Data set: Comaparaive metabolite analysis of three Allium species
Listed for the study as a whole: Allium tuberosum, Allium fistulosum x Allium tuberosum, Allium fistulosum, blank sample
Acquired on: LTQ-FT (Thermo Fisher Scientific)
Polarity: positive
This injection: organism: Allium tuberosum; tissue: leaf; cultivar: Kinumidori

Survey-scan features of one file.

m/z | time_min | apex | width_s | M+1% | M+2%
1225.706 | 53.93 | 9.1e4 | 28 | 78 | 30
1124.726 | 53.93 | 2.4e4 | 11 | - | -
1255.831 | 53.93 | 1.9e4 | 13 | - | -
983.659 | 53.93 | 1.7e4 | 14 | - | -
1225.659 | 53.93 | 1.6e4 | 20 | 79 | -
639.405 | 53.96 | 6.0e4 | 29 | 56 | -
617.434 | 53.96 | 2.7e4 | 20 | - | -
851.258 | 54.01 | 4.4e4 | 72 | - | -
982.655 | 54.01 | 3.9e4 | 19 | - | -
1012.314 | 54.01 | 3.3e4 | 69 | 77 | -
940.291 | 54.01 | 2.8e4 | 68 | - | -
1162.352 | 54.01 | 1.9e4 | 68 | - | -
676.317 | 54.06 | 6.0e4 | 12 | 39 | -
601.428 | 54.06 | 3.9e4 | 18 | - | -
308.001 | 54.06 | 3.7e4 | 61 | - | -
311.995 | 54.06 | 1.8e4 | 41 | - | -
810.439 | 54.06 | 1.7e4 | 15 | - | -
776.220 | 54.06 | 1.5e4 | 45 | - | -
381.037 | 54.09 | 3.4e4 | 22 | - | -
1123.754 | 54.11 | 1.8e4 | 71 | - | -
939.294 | 54.14 | 3.6e4 | 69 | - | -
1147.339 | 54.14 | 2.7e4 | 94 | - | -
1014.312 | 54.14 | 2.3e4 | 63 | - | -
941.292 | 54.14 | 1.5e4 | 29 | - | -
865.273 | 54.17 | 4.4e4 | 71 | 59 | 32
873.185 | 54.17 | 3.2e4 | 48 | 56 | 39
814.378 | 54.17 | 2.5e4 | 35 | 59 | -
779.234 | 54.17 | 1.6e4 | 20 | - | -
945.208 | 54.19 | 4.8e4 | 42 | - | -
1139.698 | 54.19 | 2.6e4 | 74 | - | -
1072.317 | 54.19 | 2.0e4 | 72 | - | -
891.286 | 54.19 | 1.5e4 | 26 | - | -
853.254 | 54.19 | 1.5e4 | 72 | - | -
1171.265 | 54.19 | 1.5e4 | 46 | - | -
797.167 | 54.22 | 4.7e4 | 68 | - | -
308.001 | 54.22 | 4.0e4 | 12 | - | -
947.206 | 54.22 | 3.7e4 | 32 | - | -
1126.697 | 54.22 | 2.6e4 | 74 | - | -
810.941 | 54.22 | 1.6e4 | 25 | - | -
282.280 | 54.24 | 5.0e4 | 9 | - | -
1167.267 | 54.24 | 3.7e4 | 43 | 100 | 85
381.037 | 54.24 | 3.6e4 | 23 | - | -
309.999 | 54.24 | 3.5e4 | 39 | - | -
382.031 | 54.24 | 2.6e4 | 58 | - | -
739.358 | 54.24 | 1.7e4 | 28 | - | -
813.377 | 54.27 | 5.3e4 | 39 | - | -
946.208 | 54.27 | 3.8e4 | 38 | - | -
792.249 | 54.27 | 2.2e4 | 71 | - | -
1073.318 | 54.27 | 2.0e4 | 39 | - | -
311.995 | 54.27 | 1.9e4 | 41 | - | -
864.273 | 54.29 | 6.5e4 | 71 | - | -
644.210 | 54.29 | 3.4e4 | 74 | - | -
798.168 | 54.29 | 2.3e4 | 43 | - | -
797.403 | 54.29 | 2.2e4 | 21 | - | -
380.038 | 54.29 | 1.8e4 | 34 | - | -
1125.693 | 54.32 | 1.0e5 | 74 | - | -
1123.649 | 54.32 | 9.0e4 | 74 | - | -
871.188 | 54.32 | 5.9e4 | 40 | 63 | -
649.128 | 54.32 | 5.1e4 | 77 | - | -
1093.247 | 54.32 | 3.3e4 | 35 | 86 | 63
887.397 | 54.32 | 2.5e4 | 38 | 64 | 48
567.423 | 54.32 | 2.3e4 | 11 | - | -
583.407 | 54.32 | 2.2e4 | 18 | 41 | -
792.447 | 54.32 | 2.1e4 | 75 | - | -
815.219 | 54.32 | 1.8e4 | 69 | 82 | -
1253.544 | 54.32 | 1.6e4 | 26 | - | -
651.124 | 54.32 | 1.5e4 | 31 | - | -
1019.226 | 54.34 | 3.3e4 | 38 | 89 | -
1087.334 | 54.34 | 2.6e4 | 42 | 81 | -
1125.654 | 54.34 | 2.0e4 | 48 | - | -
948.206 | 54.34 | 1.7e4 | 40 | - | -
938.293 | 54.37 | 4.2e4 | 71 | - | -
1170.266 | 54.37 | 2.5e4 | 40 | - | -
806.464 | 54.37 | 1.7e4 | 66 | - | -
998.297 | 54.39 | 2.8e4 | 95 | 97 | -
814.993 | 54.39 | 1.7e4 | 26 | - | -
643.213 | 54.42 | 5.5e4 | 71 | - | -
613.168 | 54.42 | 2.1e4 | 98 | - | -
924.277 | 54.50 | 4.5e4 | 75 | - | -
1161.354 | 54.50 | 2.5e4 | 46 | - | -
1148.337 | 54.50 | 1.9e4 | 49 | - | -
642.225 | 54.50 | 1.5e4 | 35 | - | -
616.410 | 54.55 | 6.1e4 | 20 | - | -
615.396 | 54.55 | 2.7e4 | 22 | 39 | -
601.427 | 54.57 | 8.4e4 | 19 | 45 | -
565.406 | 54.57 | 3.8e4 | 16 | 43 | -
1209.710 | 54.57 | 3.8e4 | 16 | 76 | 45
1001.295 | 54.57 | 1.6e4 | 42 | - | -
630.183 | 54.57 | 1.5e4 | 83 | - | -
672.529 | 54.57 | 1.5e4 | 14 | - | -
600.424 | 54.60 | 4.2e4 | 14 | - | -
309.998 | 54.60 | 3.3e4 | 14 | - | -
1111.135 | 54.60 | 2.9e4 | 26 | 78 | -
1146.337 | 54.63 | 2.5e4 | 80 | - | -
633.418 | 54.63 | 1.6e4 | 25 | - | -
1124.652 | 54.65 | 6.2e4 | 71 | - | -
378.040 | 54.65 | 3.8e4 | 16 | - | -
799.163 | 54.65 | 1.9e4 | 23 | - | -
650.127 | 54.65 | 1.9e4 | 11 | - | -
702.202 | 54.65 | 1.7e4 | 29 | 48 | -
925.278 | 54.68 | 3.9e4 | 80 | - | -
593.161 | 54.71 | 3.1e4 | 80 | - | -
1140.702 | 54.71 | 1.8e4 | 69 | - | -
852.254 | 54.73 | 2.7e4 | 72 | - | -
1000.295 | 54.73 | 2.2e4 | 68 | - | -
382.030 | 54.73 | 2.0e4 | 36 | - | -
630.195 | 54.76 | 9.1e4 | 76 | - | -
850.258 | 54.76 | 6.8e4 | 94 | - | -
1141.668 | 54.76 | 6.4e4 | 73 | - | -
1139.624 | 54.76 | 4.3e4 | 70 | - | -
1215.575 | 54.76 | 2.9e4 | 18 | 74 | -
926.275 | 54.76 | 2.7e4 | 94 | - | -
628.502 | 54.76 | 2.1e4 | 10 | - | -
651.124 | 54.76 | 1.8e4 | 15 | - | -
811.405 | 54.76 | 1.7e4 | 30 | - | -
607.294 | 54.79 | 8.8e4 | 23 | 51 | -
808.562 | 54.79 | 3.0e4 | 21 | 59 | -
1124.725 | 54.79 | 2.4e4 | 29 | - | -
773.524 | 54.79 | 2.3e4 | 21 | - | -
607.282 | 54.79 | 1.8e4 | 21 | 51 | -
778.234 | 54.81 | 3.3e4 | 77 | - | -
702.202 | 54.81 | 1.5e4 | 18 | - | -
766.552 | 54.84 | 2.4e4 | 15 | 46 | -
642.201 | 54.84 | 1.8e4 | 61 | - | -
631.194 | 54.87 | 2.5e4 | 69 | 33 | -
1074.316 | 54.87 | 1.8e4 | 91 | - | -
628.186 | 54.90 | 4.0e4 | 75 | 28 | 33
1132.749 | 54.90 | 1.5e4 | 69 | - | -
780.558 | 54.93 | 5.7e4 | 65 | 50 | -
630.204 | 54.93 | 2.9e4 | 48 | - | -
235.183 | 54.96 | 9.5e4 | 7 | - | -
1142.669 | 54.96 | 2.5e4 | 71 | - | -
235.185 | 54.96 | 2.3e4 | 9 | - | -
469.356 | 54.98 | 7.3e4 | 118 | 30 | -
540.605 | 55.07 | 1.0e5 | 16 | 83 | -
415.198 | 55.07 | 4.8e4 | 14 | - | -
378.028 | 55.07 | 4.6e4 | 6 | - | -
540.956 | 55.07 | 3.0e4 | 11 | - | -
571.330 | 55.07 | 2.1e4 | 9 | - | -
852.394 | 55.07 | 2.0e4 | 9 | - | -
610.296 | 55.09 | 7.4e4 | 9 | 18 | -
843.457 | 55.09 | 4.1e4 | 15 | 45 | -
553.254 | 55.09 | 2.6e4 | 6 | - | -
553.932 | 55.12 | 4.1e4 | 10 | - | -
812.418 | 55.12 | 3.5e4 | 18 | - | -
1080.223 | 55.12 | 3.1e4 | 15 | 170 | -
820.657 | 55.12 | 1.8e4 | 15 | - | -
609.220 | 55.12 | 1.7e4 | 10 | - | -
378.029 | 55.14 | 3.5e4 | 7 | - | -
1081.558 | 55.14 | 2.3e4 | 13 | - | -
541.611 | 55.17 | 2.1e4 | 13 | - | -
1185.656 | 55.17 | 2.0e4 | 55 | - | -
1115.023 | 55.19 | 1.9e4 | 26 | - | -
478.987 | 55.24 | 3.2e4 | 7 | - | -
307.993 | 55.26 | 2.5e4 | 12 | - | -
309.991 | 55.26 | 2.5e4 | 36 | - | -
812.924 | 55.26 | 1.8e4 | 13 | - | -
309.005 | 55.29 | 9.7e4 | 4 | - | -
309.994 | 55.29 | 7.0e4 | 20 | 14 | -
480.985 | 55.29 | 4.0e4 | 19 | - | -
313.992 | 55.29 | 3.2e4 | 38 | - | -
1114.521 | 55.29 | 1.6e4 | 13 | - | -
265.954 | 55.34 | 7.2e4 | 9 | - | -
609.241 | 55.36 | 6.3e4 | 45 | - | -
811.386 | 55.36 | 4.2e4 | 25 | - | -
534.938 | 55.36 | 2.8e4 | 12 | - | -
816.971 | 55.36 | 2.1e4 | 17 | - | -
834.913 | 55.36 | 2.1e4 | 31 | - | -
829.374 | 55.36 | 2.0e4 | 19 | - | -
810.295 | 55.36 | 1.8e4 | 33 | - | -
810.304 | 55.36 | 1.8e4 | 14 | - | -
810.782 | 55.36 | 1.5e4 | 12 | - | -
548.271 | 55.38 | 2.1e4 | 25 | - | -
482.982 | 55.38 | 2.0e4 | 13 | - | -
307.997 | 55.41 | 4.8e4 | 23 | 16 | -
269.948 | 55.41 | 1.5e4 | 12 | - | -
311.001 | 55.43 | 9.7e4 | 22 | - | -
814.973 | 55.43 | 2.0e4 | 22 | - | -
311.991 | 55.51 | 1.8e4 | 26 | - | -
312.998 | 55.55 | 2.6e4 | 10 | - | -
610.295 | 55.58 | 5.9e4 | 15 | - | -
811.379 | 55.58 | 3.8e4 | 60 | - | -
307.994 | 55.58 | 2.6e4 | 32 | 21 | -
553.931 | 55.63 | 1.9e4 | 15 | - | -
309.994 | 55.65 | 3.1e4 | 6 | - | -
312.998 | 55.65 | 2.6e4 | 10 | - | -
309.004 | 55.67 | 7.3e4 | 31 | - | -
265.954 | 55.67 | 7.3e4 | 28 | - | -
609.313 | 55.70 | 2.8e4 | 35 | 38 | -
553.932 | 55.77 | 2.4e4 | 7 | - | -
309.994 | 55.80 | 4.0e4 | 22 | - | -
820.404 | 55.82 | 1.5e4 | 20 | - | -
267.951 | 55.92 | 7.9e4 | 45 | 12 | -
821.402 | 55.92 | 2.0e4 | 19 | - | -
1102.670 | 55.92 | 1.9e4 | 64 | - | -
478.988 | 55.92 | 1.8e4 | 13 | - | -
571.331 | 55.92 | 1.6e4 | 20 | - | -
553.254 | 55.94 | 1.9e4 | 31 | - | -
267.952 | 55.99 | 5.9e4 | 7 | - | -
819.000 | 55.99 | 5.0e4 | 7 | - | -
